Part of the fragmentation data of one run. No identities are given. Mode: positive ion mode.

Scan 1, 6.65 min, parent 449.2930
strong (>30%): 173.093 351.191 421.321 433.270

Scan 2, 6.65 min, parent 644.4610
strong (>30%): 377.321 268.104 136.062 378.323
medium (5-30%): 293.226 251.180 269.107 253.194
weak (<5%): 137.062 252.184 294.234 125.134 297.247 183.119 283.243 185.133 254.197

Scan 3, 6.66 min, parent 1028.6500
strong (>30%): 634.157 520.081
medium (5-30%): 635.135 616.135 635.164 521.104 636.143 602.137 617.169 570.857 483.529 617.142
weak (<5%): 425.077 521.081 575.398 616.308 330.093 520.309 138.091 522.078 277.219 596.184 1026.713 328.107

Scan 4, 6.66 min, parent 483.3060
strong (>30%): 483.308 441.296 413.311 442.304 445.273 465.281 465.313 445.334 261.193 133.095 227.159
medium (5-30%): 455.327 329.208 325.192 315.180 279.136 421.286 466.292 425.275 315.159 413.329 466.320 425.288 405.277 451.273 291.166 368.151 422.274 438.356 433.267 437.317 316.165 263.270 158.117 249.128 395.294

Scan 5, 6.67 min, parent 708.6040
strong (>30%): 276.266 252.229 510.468 528.475
medium (5-30%): 511.466 277.269 259.240 498.465 482.468 530.494 348.290 253.236 483.472 318.283 512.476 529.482 531.497 294.279 367.296 349.295 546.490 513.490
weak (<5%): 530.469 366.305 290.251 175.144 529.461 484.488 95.082 121.104 260.242 438.317 446.248 119.086 500.465 243.206

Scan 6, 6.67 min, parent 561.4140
strong (>30%): 544.570 523.307 544.368 506.171 184.072 506.327 471.401 530.309 522.309 543.382 257.125 521.298
medium (5-30%): 310.282 521.327 413.432 522.350 524.304 528.376 419.234 475.269 133.102 177.052 285.841 322.045 361.227 165.047 420.206 380.096 264.268 362.241 177.090 375.292 485.251 544.787 248.043 332.157

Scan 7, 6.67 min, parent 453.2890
strong (>30%): 173.094 391.295 421.318 393.320 162.101 423.282 371.286 297.181 393.281 395.310 409.273 199.109 365.278 435.474 137.054 183.119 423.332 253.194 187.150 309.300
medium (5-30%): 309.236 243.111 394.293 263.142 321.183 381.748 252.113 383.248 282.142 286.170 139.043 193.168 419.265 151.070

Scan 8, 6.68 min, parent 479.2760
strong (>30%): 479.278
medium (5-30%): 371.219
weak (<5%): 355.216 399.267 372.224 319.183 245.197 355.232 387.317 198.066 341.225 227.072 121.062 376.085 402.326 97.107 322.174 301.227 466.318 403.295 294.184 357.180 322.206 202.139 318.361 189.089 181.099 447.330 464.313 333.286

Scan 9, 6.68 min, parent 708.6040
strong (>30%): 276.268 510.467 252.232 511.474 528.479
medium (5-30%): 348.291 482.475 276.284 546.470 277.273 530.481 483.474 105.072 529.479 675.301 253.235 512.479 499.468 511.437 314.265 708.614 376.297 295.279 513.483 366.303 294.270 498.452 259.247 319.293
weak (<5%): 217.198 278.288 482.497 134.104 693.389 318.278 452.183

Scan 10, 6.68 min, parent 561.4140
strong (>30%): 523.297
medium (5-30%): 524.305 294.265 523.326 419.269 280.025 521.286 256.100 529.373 523.351 521.324 214.128 544.357 419.246 423.344 226.143 409.295 522.295 439.213 491.368 497.289 519.274 294.280 240.102 376.280 503.296 524.340 283.097 293.089 529.403 520.276 524.364 376.310 489.189 505.287 471.294

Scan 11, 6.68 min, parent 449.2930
strong (>30%): 159.119 393.311 323.196 361.081 421.325 433.294 322.188
medium (5-30%): 149.096 127.031 223.113 315.200 187.119 267.181 411.330 226.123 289.161 338.258 170.221 324.212 403.260 173.100 340.111 178.099 310.158 391.292 191.178 389.299 420.311 269.157 230.099 279.204 410.229 327.198 167.037 237.160 281.162

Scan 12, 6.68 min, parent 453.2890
strong (>30%): 109.067 135.073 109.101 81.071 173.097 181.153 436.294 159.072 328.203 439.319 107.084 437.289 256.136 435.271 391.297 419.253 424.283 320.176 394.310 249.128 288.186 328.238
medium (5-30%): 213.172 414.283 305.187 279.132 287.104 235.151 423.434 413.204 172.094 313.089 297.208 422.316 95.089 241.209

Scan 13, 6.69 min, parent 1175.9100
strong (>30%): 575.304 803.436 576.310 989.560
medium (5-30%): 577.310 1013.650 804.435 576.285 1116.636 377.315

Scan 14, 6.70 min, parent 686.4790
strong (>30%): 377.320 378.322
medium (5-30%): 136.063 310.114 293.228 294.234 251.178 253.203 308.112 253.191
weak (<5%): 183.117 379.323 309.107 533.270 125.138 268.217 311.114 185.130 171.116 228.185 569.355 292.088 451.153 184.121 417.281

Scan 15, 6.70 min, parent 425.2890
strong (>30%): 407.297 255.170 396.218 301.179 385.345 181.103 250.167 241.158 400.392 283.176 389.275 172.083 121.108 255.184 409.319 185.085 365.284 269.175 161.093 194.103 407.284 210.143 249.163 379.299 310.223 191.111 302.180 149.097 265.165 172.099
medium (5-30%): 123.117 240.189 289.218 366.299 185.132 386.239

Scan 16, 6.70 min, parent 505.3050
strong (>30%): 505.303 465.294 467.313
medium (5-30%): 463.278 464.289 463.296 466.299
weak (<5%): 390.189 465.408 468.315 467.259 365.232 302.238 463.324 67.058 464.264 473.332 445.340 402.201 460.296 381.327 444.328 329.238 473.354

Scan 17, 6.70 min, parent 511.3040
strong (>30%): 511.302
medium (5-30%): 473.301 371.217
weak (<5%): 483.309 353.208 385.225 469.334 297.160 479.190 372.229 229.074 386.236 385.246 391.300 470.304 387.232 469.308 494.296 419.297 79.059 497.346 372.213 494.319 395.222 448.337 494.346 474.337 449.254 473.490 456.324 478.368 448.282 240.155 341.213

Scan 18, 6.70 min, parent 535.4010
strong (>30%): 495.308
medium (5-30%): 496.313 493.286 497.322
weak (<5%): 497.277 498.291 497.302 494.284 520.371 475.277

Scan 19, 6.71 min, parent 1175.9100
strong (>30%): 1013.540 575.296 972.633 779.201 575.277 623.355 971.545 913.450
medium (5-30%): 624.373 694.180 804.454 371.192 383.267 249.159 573.297 790.393 947.517 265.192 947.558 1173.700 263.081 189.062 545.307 744.371 761.421 530.351 525.264 749.477 279.194 577.523 1114.552 1173.608 803.429 1115.645 1144.583 183.138

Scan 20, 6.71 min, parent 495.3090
strong (>30%): 495.306
weak (<5%): 236.148 480.366 238.185 455.315 453.333 236.087 454.310 455.272 454.336 453.293 466.291 458.263 359.245 453.315 403.276 89.059 176.105 437.292 367.297 409.273 490.408 301.272 371.186 303.024 382.282 421.201 205.087 453.275 452.288 463.290

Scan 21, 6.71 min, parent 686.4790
strong (>30%): 377.320 378.323 310.116
medium (5-30%): 136.062 293.224 253.191 251.182 252.189 379.330 250.067 297.254
weak (<5%): 307.242 234.077 366.153 252.179 255.200 308.115 312.117 311.113 586.334 377.421 299.157 213.163 309.252 432.279 501.335 183.116 125.129 617.153 227.170 248.099 684.582

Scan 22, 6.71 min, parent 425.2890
strong (>30%): 407.283 408.300 409.306 301.174 407.303 229.147 410.312 379.297
medium (5-30%): 389.291 283.160 265.157 145.099 173.095 387.227 119.093 69.069 97.100 299.160 273.183 253.150 189.118 285.181 319.212 253.168 386.235 283.180 341.286 261.157 159.117 381.276 397.313 263.149 305.157 269.183 349.249 396.214

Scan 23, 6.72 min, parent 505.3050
strong (>30%): 465.297 467.308 463.287 464.287 505.303 466.291
medium (5-30%): 445.273 463.322 136.053 466.325 465.339 201.084 442.303 477.461 445.301 447.273 472.287 157.099 431.023 431.244 397.304 466.248 303.167 468.301 490.293 335.262
weak (<5%): 465.228 463.340 430.315 242.978 295.162 401.231 231.138 309.163 147.083 435.311

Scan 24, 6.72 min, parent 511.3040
strong (>30%): 385.230 473.298 391.277 447.838 469.280 475.313 371.226 482.327 323.161 346.178 359.213 468.310 461.301 119.085
medium (5-30%): 324.233 384.165 437.326 150.054 465.333 262.167 274.178 455.290 471.226 482.376 495.317 158.101 257.163 454.334 109.103 474.320 145.094 263.071 312.245 418.265 418.312 452.280

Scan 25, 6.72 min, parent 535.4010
strong (>30%): 495.307 493.289 496.314 494.300 497.291
medium (5-30%): 497.342 223.098 493.319 164.074 180.112 533.077 482.309 355.238 381.219 283.132 406.320 423.285 425.220 494.323 329.224 229.200 447.315 517.305 535.399 449.351 159.115 317.118 494.269 309.117 470.337 518.311 496.340 495.360 493.251
weak (<5%): 371.216 523.344

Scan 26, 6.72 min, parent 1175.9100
strong (>30%): 573.304 1173.688 574.283 946.540 764.201 759.386 589.635 411.222 803.465 231.063
medium (5-30%): 396.241 761.424 792.491 753.378 971.556 972.546 781.241 140.074 575.316 760.078 765.201 1173.636 806.452 459.191 672.384 573.344 1061.616 561.382 623.378 520.596 378.316 510.299 899.261 450.343 509.101 569.360

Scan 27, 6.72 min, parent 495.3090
strong (>30%): 495.306
medium (5-30%): 480.367 236.146 238.183 102.104 345.084 274.097 109.097 397.301 170.111 470.363 464.284 465.285 231.140 263.186 478.913 463.319
weak (<5%): 143.076 184.073 450.238 481.319 337.280 239.177 348.059 256.119 347.285 95.087 424.285 478.318 461.294 470.300 480.344 419.329 406.295 411.170 480.317

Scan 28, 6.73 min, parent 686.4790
strong (>30%): 377.321 310.111
medium (5-30%): 136.062 378.323 237.164 526.371 545.304 670.421
weak (<5%): 357.184 307.243 197.124 123.113 309.120 351.151 373.286 378.346 297.255 548.470 183.124 252.193 380.331 211.146 293.156 253.189 547.231 446.162 558.338 97.060 252.174 283.236 284.248 425.107 83.086 234.076 294.234 503.387

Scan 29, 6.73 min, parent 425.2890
strong (>30%): 407.297 409.312 157.096 389.282 387.227 267.179 393.307 408.299 281.154 283.165 131.091 361.294 265.163 282.164 277.192 196.114 185.100 185.136 209.130 231.135 269.184 189.125 281.225 199.111 149.132 299.167 123.120 95.036 337.210 367.263 411.282 105.071 300.158 211.145 301.253 347.124

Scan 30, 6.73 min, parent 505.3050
strong (>30%): 463.282 465.295 467.309 464.277 467.333
medium (5-30%): 136.050 463.306 445.261 487.327 505.301 461.319 464.304 329.195 446.274 435.263 341.222 153.055 303.198 490.299 441.342 428.266 466.334 467.286 472.292 209.131 463.344 351.172 443.276 446.301 486.333 269.161 249.151 363.258 383.261 468.277 293.212

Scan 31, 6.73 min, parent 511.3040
strong (>30%): 511.310 222.100
medium (5-30%): 451.300 483.365 495.305 268.181 377.315 253.155 414.274 201.126 401.129 470.296 416.206 451.278 380.298 403.314 437.283 175.973 483.095 183.117 81.067 279.182 471.280 353.192 351.199 479.287 494.365 471.334 221.109 225.126 434.272 483.315 495.393 283.171 392.322 435.268

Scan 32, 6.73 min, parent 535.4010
strong (>30%): 495.294 262.255 366.203 497.323 337.271 171.119 496.318 479.353 496.345 180.103 485.319 496.292 493.275 432.272 95.084 497.416 441.276
medium (5-30%): 495.350 493.301 347.251 535.394 347.184 511.353 250.253 354.200 495.328 121.106 463.289 302.149 368.221 250.075 517.305 272.163 281.048 494.211 370.085

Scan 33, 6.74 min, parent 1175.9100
strong (>30%): 377.318 510.301 625.402 1173.665 636.593 615.310 1013.630 575.311 1158.724 1114.684 106.067
medium (5-30%): 783.337 633.937 761.445 713.252 525.255 948.555 709.182 962.480 1060.596 329.094 632.346 675.349 991.576 1014.666 625.378

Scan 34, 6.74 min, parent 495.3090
strong (>30%): 495.316 480.367 423.302 236.150 290.348 386.238 238.167 176.101 437.240 453.256
medium (5-30%): 469.311 289.149 433.273 465.266 421.325 478.245 238.179 218.143 246.131 111.046 170.115 377.146 457.287 379.191 409.325 261.216 403.262 430.314 255.105 283.089 327.146 389.122 238.193 477.323 297.223 477.309

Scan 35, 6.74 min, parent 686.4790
strong (>30%): 377.319
medium (5-30%): 253.194 378.329 293.228 310.113 251.186 609.338 152.110 309.120 337.128 439.117 335.214 311.118 560.365 177.050 656.460 299.342 478.302 671.318 440.275 331.154 161.065 189.124 620.305 225.153 376.314 473.277 557.352 625.412 310.135 235.081 374.087 524.191 83.089 136.054 193.098

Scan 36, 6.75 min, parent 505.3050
strong (>30%): 463.279 464.283
medium (5-30%): 465.304 463.322 430.164 467.303
weak (<5%): 467.323 418.327 441.339 465.279 107.091 440.326 421.184 458.184

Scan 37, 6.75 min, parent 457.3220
strong (>30%): 295.205 407.294
medium (5-30%): 408.295 425.299 173.096 313.216 323.195 293.194 389.280 314.211 283.166 265.158 311.195 311.210 187.107 294.194 283.233 296.209 123.118 191.108 439.334 314.227 199.108 267.171 331.262 283.184 174.112 211.111
weak (<5%): 81.070 184.100 187.847 239.145 390.286 55.053 149.131 307.205

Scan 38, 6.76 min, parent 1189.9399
strong (>30%): 575.305 1129.681 803.447 637.386
medium (5-30%): 987.564 989.558 990.553 375.313 394.319 576.306 985.562 986.567 561.416 1175.655 987.590 1130.688 805.497 577.301 638.404 574.287 562.391 759.380 577.374

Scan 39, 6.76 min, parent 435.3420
strong (>30%): 390.334 208.125 405.279 391.337
medium (5-30%): 421.315 208.139 418.341 407.300 149.115 407.316 231.146 235.200 140.070 351.261 421.266 133.104 258.167 334.267 419.338 283.162 329.216 411.328 107.088 136.119 322.172 356.291 318.269 121.100 327.263 161.134 370.309 397.342 187.109 197.099 257.152 265.156

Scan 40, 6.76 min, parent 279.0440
strong (>30%): 245.228 201.051 201.039 264.146 122.107
medium (5-30%): 237.122 176.154 237.185 263.246 71.010 159.111 211.098 183.113 194.111 223.148 263.177 175.068 109.105 197.131 205.042 249.086 95.087 129.126 154.085 213.163 214.130 124.110 81.069 139.040 195.125 233.127 68.060 265.162 211.142 235.124 193.154

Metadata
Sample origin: Lecanicillium psalliotae
Acquired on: Xevo TQ MS
Sample: medium: brown rice; strain: H35
Data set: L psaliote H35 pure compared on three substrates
